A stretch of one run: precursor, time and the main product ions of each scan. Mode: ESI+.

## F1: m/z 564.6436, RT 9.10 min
564.6446:100 310.3086:8 282.2805:7 562.6301:3 299.3076:3 109.1028:2 311.3114:2 548.5737:2 263.2542:2 283.2794:1 284.3324:1 281.2983:1 562.4856:1 561.5101:1 327.3370:1 262.2535:1 279.2304:1 312.3598:1 161.1338:1 111.1195:1 340.3907:1 163.1507:1

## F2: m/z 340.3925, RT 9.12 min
340.3928:100 338.3409:73 320.3322:4

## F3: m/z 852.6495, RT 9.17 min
219.1758:100 383.2575:77 163.1124:74 545.3606:71 852.6561:67 601.4326:56 489.2988:54 546.3647:37 477.3016:35 602.4273:28 371.2552:25 213.0846:24 583.3328:21 283.0169:20 164.1160:19 547.3644:17 490.2952:16 603.4366:15 384.2541:12 575.5026:11 187.0365:11 107.0537:10

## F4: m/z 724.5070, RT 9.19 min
567.3219:100 623.3841:96 679.4464:80 511.2598:62 605.3737:60 549.3113:54 661.4390:45 680.4479:32 624.3902:32 568.3288:29 206.1884:26 495.2652:25 512.2652:24 551.3279:23 439.2027:23 493.2515:21 606.3831:21 662.4385:20 550.3125:15 552.3280:12 607.3876:12 234.2197:11

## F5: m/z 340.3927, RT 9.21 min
340.3928:100 338.3395:61 102.0909:3 320.3395:2 135.1141:2

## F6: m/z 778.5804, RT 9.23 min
778.5802:100 184.0744:5 496.3173:1

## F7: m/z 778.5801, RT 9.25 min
778.5797:100 184.0748:6 219.1763:1 496.3253:1

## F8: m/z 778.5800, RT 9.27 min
778.5781:100 184.0738:9 219.1734:2 496.3267:1 125.0005:1 708.6482:1 348.2803:1 598.5272:1 553.3926:1 163.1141:1 185.0862:1 775.5311:1 317.2123:1 706.6307:1 541.3945:1 220.1860:1 707.6115:1 616.5145:1

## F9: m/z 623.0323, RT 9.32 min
540.0056:100 623.0317:83 477.9896:41 558.0176:40 455.9847:24 393.9693:23 475.9930:23 620.7039:19 413.9771:13 415.9713:12 351.9586:10 331.9528:10 541.0089:10 289.9416:8 457.9837:7 290.9275:5 353.9583:5 559.0208:5 391.9756:5 125.9921:4 333.9468:4 395.9644:4

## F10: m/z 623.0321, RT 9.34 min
540.0052:100 623.0307:93 477.9904:38 558.0179:29 475.9944:24 455.9861:23 620.7068:21 393.9703:20 413.9792:17 415.9719:16 331.9530:12 541.0073:11 289.9435:9 351.9562:8 457.9828:8 373.9651:6 621.5099:6 353.9547:5 395.9684:5 478.9900:5 290.9284:4 125.9917:4

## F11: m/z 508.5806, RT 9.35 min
508.5808:100 356.3889:32 357.3902:9 338.3776:4 284.3269:3 287.1711:2 396.3806:2 256.3029:2 461.3778:1 285.3311:1 277.1583:1 469.3851:1 506.5480:1

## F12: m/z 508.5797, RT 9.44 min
508.5794:100 356.3877:28 357.3922:6 287.1777:5 469.3762:4 338.3764:2 284.3305:2 256.3029:2 288.1784:1 254.2515:1 340.3914:1 109.0997:1 285.3300:1 104.9725:1 506.5623:1 470.3906:1 282.3167:1 203.0211:1 257.3057:1 467.3853:1

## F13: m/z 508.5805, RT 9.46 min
508.5811:100 356.3888:26 287.1746:5 338.3798:5 357.3932:4 256.2950:3 469.3796:3 284.3368:3 104.9748:3 282.3139:2 256.2709:2 463.4052:2 339.3860:1 254.2466:1 284.2969:1 288.1766:1 506.3474:1 257.2981:1 461.3729:1 285.3390:1 111.1192:1 340.3896:1

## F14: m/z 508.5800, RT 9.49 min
508.5762:100 356.3857:24 287.1735:7 357.3909:6 469.3723:5 338.3730:4 463.3879:3 256.2639:3 461.3758:3 298.3102:2 284.3294:2 256.2968:2 104.9711:2 284.2982:2 254.2539:1 200.2379:1 254.2837:1 356.3333:1 470.3688:1 462.3752:1 161.1294:1 340.3960:1

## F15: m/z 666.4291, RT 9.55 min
495.2671:100 551.3280:48 439.2043:40 629.3723:33 496.2685:30 607.3940:16 552.3292:14 383.1391:12 440.2042:10 608.3903:7 622.0292:5 497.2737:5

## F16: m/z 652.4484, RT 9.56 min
495.2655:100 551.3293:49 439.2022:44 496.2708:39 607.3911:16 552.3314:16 649.7376:13 383.1367:11 440.2052:11 497.2718:6 553.3326:5 650.7549:5 608.3915:5 384.1450:4 648.7472:4

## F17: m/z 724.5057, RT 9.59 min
623.3854:100 567.3261:95 679.4440:83 511.2628:69 680.4498:38 624.3936:33 568.3297:29 512.2608:24 681.4573:14 625.3869:12 455.2005:12 569.3209:6 685.4291:5 724.5113:4 679.3726:4 363.1602:4 456.1935:4 149.0983:3 513.2633:3

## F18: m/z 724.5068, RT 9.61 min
511.2613:100 567.3232:89 623.3855:82 679.4517:63 624.3876:35 680.4521:30 512.2627:29 568.3209:25 455.1974:21 625.3981:7 513.2675:7 681.4595:7 569.3295:6 363.1772:5 685.4328:4 456.1961:4 149.0966:3 400.1375:3

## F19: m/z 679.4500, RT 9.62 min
511.2584:100 567.3215:56 623.3820:37 512.2609:26 455.1953:20 624.3899:15 568.3239:14 399.1352:10 456.1970:8 356.3709:8 569.3263:8 625.3972:8 513.2628:7 106.0759:5 121.1044:5 102.0943:5 511.1774:5 231.0892:5 677.4759:5 361.1639:5 194.1912:5 343.0656:4

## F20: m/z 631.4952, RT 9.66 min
474.3123:100 530.3757:70 586.4384:41 475.3162:30 531.3791:23 418.2506:20 587.4415:17 419.2532:6 476.3205:5 362.1883:4 532.3848:4

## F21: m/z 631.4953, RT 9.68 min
474.3124:100 530.3748:72 586.4376:39 475.3159:29 531.3790:27 418.2489:24 587.4402:16 419.2538:4 476.3199:4 532.3833:4 362.1859:4

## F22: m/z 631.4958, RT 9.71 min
474.3142:100 530.3762:52 586.4392:30 475.3138:30 418.2448:23 531.3764:19 587.4484:11 476.3214:8 362.1827:7 419.2498:6 629.5521:5 593.4210:4 588.4505:3 342.2196:3 532.3885:3 586.5192:3

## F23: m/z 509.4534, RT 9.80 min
509.4525:100 356.3881:31 357.3913:5 338.3809:4 284.3369:4 256.2609:4 272.2951:3 254.2456:3 507.3761:2 341.2691:2 111.1210:2 256.3034:2 340.3849:2 463.3890:2 358.4003:2 109.1022:2 339.3770:2 95.0844:1 467.4203:1 490.5216:1 406.4412:1 406.4747:1

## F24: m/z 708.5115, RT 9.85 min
551.3288:100 495.2634:74 607.3860:53 439.2029:44 552.3306:30 496.2665:26 608.3939:13 663.4486:11 440.2035:11 497.2758:10 383.1379:9 553.3284:7 377.3191:6 609.3900:5 300.3303:5 384.1401:5 363.1762:3 664.4522:3

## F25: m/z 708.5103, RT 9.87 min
551.3289:100 495.2659:90 439.2022:63 607.3920:54 552.3284:37 496.2679:33 608.3958:22 440.1998:15 663.4489:9 497.2753:9 300.3246:7 383.1420:7 609.3955:7 664.4502:6 553.3253:6 377.3267:5 439.1496:4 363.1712:4 552.2612:4 551.2287:4 109.0904:4

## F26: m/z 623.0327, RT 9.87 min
540.0051:100 623.0302:95 558.0178:45 620.7075:42 477.9891:40 455.9849:26 393.9686:25 475.9958:18 415.9716:18 413.9750:16 541.0027:13 289.9416:12 300.3267:11 290.9257:10 351.9639:9 559.0134:8 329.9609:7 349.9645:6 457.9884:6 309.9526:6 352.9417:6 331.9551:5

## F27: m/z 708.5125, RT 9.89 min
551.3278:100 495.2636:80 607.3926:59 439.2027:42 552.3326:36 608.3977:26 496.2675:23 553.3430:12 440.2048:10 383.1432:10 663.4542:7 609.3959:6 664.4518:6 300.3237:6 551.2570:3

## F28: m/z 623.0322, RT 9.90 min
623.0314:100 540.0047:90 620.7079:42 475.9929:38 477.9901:33 558.0184:32 393.9697:32 300.3264:20 415.9728:16 455.9815:16 541.0172:14 413.9733:14 351.9623:13 331.9569:10 329.9617:9 457.9850:8 291.9362:8 274.9301:7 395.9710:6 353.9555:6 352.9417:6 414.9619:6

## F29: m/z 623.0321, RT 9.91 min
623.0321:100 540.0048:96 477.9862:60 620.7009:41 558.0134:34 393.9698:27 475.9888:26 455.9893:23 300.3251:21 413.9776:20 541.0083:17 291.9402:13 415.9713:13 289.9407:11 331.9489:10 333.9467:10 311.9491:10 457.9753:10 353.9580:9 245.9386:9 395.9754:9 351.9586:9

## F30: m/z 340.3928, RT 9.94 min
340.3922:100 338.3416:6 282.3167:5 142.1158:3 254.9882:3 256.2737:3 277.0403:3 156.1283:3

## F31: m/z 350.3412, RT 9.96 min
350.3422:100 283.2942:5 295.1486:4 265.2705:4

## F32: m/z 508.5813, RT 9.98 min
508.5791:100 356.3867:21 256.3031:7 338.3760:5 284.3275:5 297.2435:4 357.3876:3 340.3903:3 272.2926:2 300.3230:2 341.2664:2 240.0656:2 506.5545:2 285.3289:2 119.0631:2 255.2016:1 506.3397:1 339.3867:1 203.1848:1 257.2988:1 506.4995:1 275.1800:1

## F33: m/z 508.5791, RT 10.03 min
508.5789:100 356.3884:17 338.3765:5 357.3972:5 282.3130:4 256.3000:2 284.3243:2 272.2961:2 506.5817:2 339.3759:2 283.2931:2 340.4061:2 338.3440:2 95.0873:2 506.4608:2 219.1989:2 300.3279:2 393.1441:2 206.1974:1 109.1012:1 286.3361:1 339.1830:1

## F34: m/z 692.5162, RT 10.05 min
535.3326:100 591.3965:99 537.3146:67 593.3764:59 649.4335:44 536.3391:39 481.2444:35 594.3800:34 592.3994:31 647.4601:31 479.2671:29 597.4836:24 575.5065:23 648.4630:23 650.4434:18 538.3137:17 482.2522:14 425.1883:13 495.2732:11 95.0892:10 551.3325:8 690.5731:8

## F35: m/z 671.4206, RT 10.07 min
671.4217:100 669.4384:26 575.5107:10 576.4973:6 604.5198:4 669.6104:3 146.0785:3 165.1638:3 358.2032:3 311.2945:3 613.4531:3 313.2671:3 669.3409:3 123.0800:3 173.0285:3 317.2003:2 287.1506:2 155.0091:2 283.2856:2 358.0641:2 109.0995:2 317.2432:2

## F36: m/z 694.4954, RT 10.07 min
537.3126:100 481.2513:71 593.3736:51 649.4340:40 538.3237:38 575.5042:36 597.4795:30 598.4838:27 535.3312:25 482.2484:24 495.2639:19 650.4424:19 425.1910:18 591.3905:18 576.5022:15 120.9683:15 594.3808:15 536.3327:14 435.3275:11 239.2432:11 479.2776:9 439.2074:9

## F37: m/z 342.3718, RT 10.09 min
340.3908:100 342.3754:10 97.1103:6 164.1057:5 127.1117:5 164.0680:5 171.1160:4 208.0067:4

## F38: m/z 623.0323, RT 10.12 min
623.0309:100 540.0067:81 620.7050:40 477.9912:34 558.0221:31 455.9861:21 475.9932:19 393.9714:19 413.9754:17 300.3271:17 331.9559:17 245.9429:10 289.9398:10 415.9711:10 373.9659:9 351.9589:8 291.9406:8 559.0242:7 333.9486:6 268.9860:6 621.4153:5 395.9658:5

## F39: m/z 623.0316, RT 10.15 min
623.0333:100 540.0036:82 477.9903:30 558.0165:29 475.9966:27 620.7037:20 300.3242:20 455.9846:19 331.9532:15 393.9701:15 351.9600:13 541.0056:12 415.9745:12 413.9731:12 269.9329:9 289.9449:9 290.9295:8 329.9607:7 411.9734:7 478.9874:7 333.9470:7 311.9408:6

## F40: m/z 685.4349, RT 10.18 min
685.4345:100

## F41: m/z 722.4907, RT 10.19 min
685.4348:100 551.3289:42 495.2652:40 607.3917:32 552.3317:16 608.3915:14 663.4550:14 496.2672:13 439.2023:8 664.4551:7 686.4399:6 609.3941:3 553.3311:3

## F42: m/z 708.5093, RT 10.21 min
495.2638:100 551.3270:94 607.3895:79 496.2676:40 608.3900:36 552.3290:33 663.4489:32 553.3278:15 664.4519:14 439.2015:12 609.3975:7 383.1454:6 665.4581:4 663.3591:4 440.2025:3

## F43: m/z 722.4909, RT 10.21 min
685.4354:100 495.2648:74 551.3271:54 607.3898:48 496.2663:24 663.4523:21 439.1997:17 608.3894:17 552.3307:16 664.4584:8 553.3348:5 609.3896:4 383.1397:4 686.4435:4 440.2116:3 497.2726:3

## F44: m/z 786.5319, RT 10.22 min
124.0886:100 551.3230:30 607.3881:24 495.2740:20 663.4506:18 125.0883:15 608.3867:12 123.0936:10 552.3412:9 664.4521:8 439.2052:7 184.0692:7 496.2718:5 122.0985:5 480.9814:5 665.4558:5 609.3894:4 107.0607:4 118.0873:4 383.1562:3

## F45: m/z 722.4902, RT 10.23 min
685.4331:100 495.2648:55 551.3245:53 607.3895:36 496.2676:22 552.3314:20 608.3955:19 439.2012:18 663.4547:15 664.4539:10 686.4371:6 609.4026:5 497.2753:4 553.3295:4 383.1372:4

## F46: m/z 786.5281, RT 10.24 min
124.0875:100 495.2621:29 551.3286:27 607.3937:20 123.0920:17 125.0874:16 496.2663:9 664.4561:8 608.3906:8 663.4562:7 552.3293:7 609.4140:3

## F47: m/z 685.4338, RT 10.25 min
685.4332:100

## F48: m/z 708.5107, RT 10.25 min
551.3267:100 495.2641:84 607.3890:84 663.4525:48 552.3307:33 608.3925:32 496.2680:24 664.4563:22 439.2029:15 609.3987:8 665.4584:6 553.3325:6 497.2713:4 440.2023:3

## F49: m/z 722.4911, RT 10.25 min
685.4341:100 495.2648:37 551.3271:35 607.3880:26 663.4534:14 608.3928:12 552.3307:11 496.2696:11 439.2015:6 664.4520:5 686.4370:5

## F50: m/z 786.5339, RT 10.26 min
124.0880:100 551.3273:25 495.2627:23 125.0838:19 607.3905:18 663.4498:11 123.0932:9 552.3295:9 608.3918:8 496.2691:7 664.4542:4 439.2023:3

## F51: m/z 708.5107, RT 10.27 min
551.3275:100 495.2645:87 607.3900:84 663.4536:47 552.3311:33 608.3934:33 496.2688:28 664.4565:23 439.2027:18 553.3342:8 609.3968:7 665.4601:7 440.2081:4 497.2731:4

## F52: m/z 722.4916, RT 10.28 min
685.4347:100 551.3270:34 495.2657:33 607.3900:23 663.4543:12 608.3920:10 496.2671:10 552.3327:10 439.2010:7 686.4333:6 664.4556:4

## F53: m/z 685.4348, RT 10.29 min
685.4341:100

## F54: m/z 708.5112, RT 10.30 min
551.3272:100 607.3895:87 495.2643:84 663.4528:53 608.3918:35 552.3304:33 496.2685:24 664.4573:24 439.2011:13 609.3966:8 553.3322:5 665.4625:5 497.2698:4 440.2035:4

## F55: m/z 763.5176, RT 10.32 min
101.0726:100 102.1283:18 184.0738:11 102.0782:8 120.9689:7 100.0786:5 98.0667:5 164.0078:4 621.4758:4 95.0883:3 100.1167:3 719.4385:3 124.0854:3 551.3335:3 439.2246:3

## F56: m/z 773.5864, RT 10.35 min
773.5864:100 219.1742:73 220.1767:9 509.3436:4 305.1863:4 511.3568:3 163.1107:3 110.0754:2 715.5226:2

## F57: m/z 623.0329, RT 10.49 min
540.0082:100 623.0385:84 477.9915:38 620.7034:36 475.9936:34 558.0151:32 393.9672:26 413.9791:21 455.9856:20 415.9734:19 541.0121:13 300.3223:12 289.9443:11 329.9564:10 331.9529:10 292.9194:10 351.9618:9 247.9324:9 290.9288:8 352.9348:8 334.9315:7 416.9755:7

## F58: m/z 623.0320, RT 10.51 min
540.0043:100 623.0294:74 477.9906:29 620.7087:27 558.0170:26 455.9914:22 393.9755:22 331.9548:18 300.3258:14 415.9697:12 559.0165:11 475.9987:10 351.9680:9 413.9745:9 354.9381:8 478.9892:8 289.9456:7 456.9799:7 541.0081:7 333.9609:7 353.9542:7 416.9532:6

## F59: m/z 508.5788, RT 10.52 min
508.5785:100 272.2934:5 338.3741:5 356.3897:5 256.3038:5 506.5576:4 340.3923:3 505.4480:3 284.3243:2 257.3019:2 256.2571:1 272.9625:1 506.3047:1 506.3858:1 136.1237:1 265.1070:1 285.3470:1 311.3544:1 159.0132:1 179.1869:1 357.3781:1 175.1430:1

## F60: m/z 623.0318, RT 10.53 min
623.0306:100 540.0063:78 620.7088:36 558.0134:35 477.9909:33 475.9969:23 300.3237:23 455.9878:23 393.9779:17 415.9750:16 351.9592:14 413.9738:13 540.9987:13 331.9502:11 267.9441:10 289.9430:9 329.9555:9 269.9339:8 274.9300:7 246.9220:7 475.9601:7 395.9581:7

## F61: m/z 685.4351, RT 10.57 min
685.4333:100 615.4918:34 616.4998:10 683.5576:3 323.1385:2 174.0185:2 333.2828:2 617.5240:2 599.5232:2 499.4009:2 343.2195:2 337.2654:2 505.3609:2 195.0657:2 498.2726:2 599.3201:2 427.4041:2 101.0633:2

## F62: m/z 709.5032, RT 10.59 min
641.5140:100 642.5059:36 551.3325:24 607.3883:19 495.2626:18 496.2700:15 664.4650:13 663.4457:12 643.5220:11 337.2755:6 359.2480:6 339.2890:6 608.4079:6 439.2017:4 301.1570:4 552.3431:4 338.2794:4 208.0706:3 553.3439:3 644.5235:3 440.2080:3 707.4489:3

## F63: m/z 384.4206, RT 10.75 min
382.4402:100 382.4044:16 355.1712:6 382.1714:5 384.4196:5

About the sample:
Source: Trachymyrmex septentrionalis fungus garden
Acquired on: maXis
Study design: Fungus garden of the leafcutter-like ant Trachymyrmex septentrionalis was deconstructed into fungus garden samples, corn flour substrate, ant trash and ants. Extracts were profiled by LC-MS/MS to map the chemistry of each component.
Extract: dichloromethane:methanol 2:1
Method: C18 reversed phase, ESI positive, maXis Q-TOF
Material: fungus garden
Title: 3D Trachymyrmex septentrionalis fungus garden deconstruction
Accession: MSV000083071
